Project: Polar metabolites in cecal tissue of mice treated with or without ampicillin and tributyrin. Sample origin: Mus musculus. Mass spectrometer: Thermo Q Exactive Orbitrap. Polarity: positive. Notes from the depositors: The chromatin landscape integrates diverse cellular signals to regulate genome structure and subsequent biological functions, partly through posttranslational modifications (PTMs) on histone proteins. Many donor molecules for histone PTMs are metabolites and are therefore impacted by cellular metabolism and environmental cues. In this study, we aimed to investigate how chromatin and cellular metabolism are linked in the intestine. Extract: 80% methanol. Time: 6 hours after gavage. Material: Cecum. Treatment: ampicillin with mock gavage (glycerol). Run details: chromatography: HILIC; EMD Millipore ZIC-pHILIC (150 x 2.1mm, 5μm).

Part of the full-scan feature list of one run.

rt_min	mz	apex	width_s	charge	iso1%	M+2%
15.00	179.048	2.4e6	17	1	5	3
15.01	615.175	3.3e6	13	1	26	10
15.01	519.179	9.1e5	18	1	22	8
15.09	58.065	1.8e6	7	-	-	-
15.13	491.157	2.5e6	15	1	17	3
15.15	59.073	1.0e6	9	-	-	-
15.18	184.073	3.8e8	20	1	5	1
15.18	367.139	7.1e6	13	1	11	2
15.18	185.071	1.3e6	20	-	-	-
15.22	72.978	1.4e6	15	-	-	-
15.22	538.781	1.2e6	24	-	-	-
15.22	717.705	1.1e6	24	3	111	-
15.22	538.531	1.0e6	26	2	75	-
15.25	302.244	2.1e6	20	1	17	-
15.25	152.629	2.1e6	20	-	-	-
15.25	262.051	1.3e6	29	-	-	-
15.28	151.625	1.9e8	20	2	16	-
15.31	490.177	9.4e5	16	1	19	6
15.34	148.060	2.3e8	16	1	6	1
15.34	130.050	2.7e7	16	1	5	-
15.34	84.044	1.2e7	16	1	4	-
15.34	102.055	1.1e7	16	1	6	-
15.34	152.124	1.9e6	20	-	-	-
15.34	154.074	1.7e6	16	-	-	-
15.34	171.076	1.0e6	16	-	-	-
15.40	72.978	1.2e6	7	-	-	-
15.43	260.197	6.1e6	18	1	14	-
15.46	132.113	1.8e6	25	1	7	-
15.46	652.229	4.3e6	13	1	27	7
15.58	162.076	1.2e7	13	1	7	1
15.58	310.113	3.0e6	14	1	10	3
15.58	144.618	2.4e6	20	-	-	-
15.58	144.065	1.1e6	13	1	8	-
15.58	522.203	1.2e7	16	1	21	5
15.58	505.176	9.6e5	16	1	19	5
15.61	245.113	5.3e6	13	1	12	-
15.61	638.213	3.6e6	14	1	26	7
15.64	134.045	2.6e7	14	1	5	1
15.64	88.039	4.3e6	14	1	3	-
15.64	116.034	1.5e6	14	1	6	-
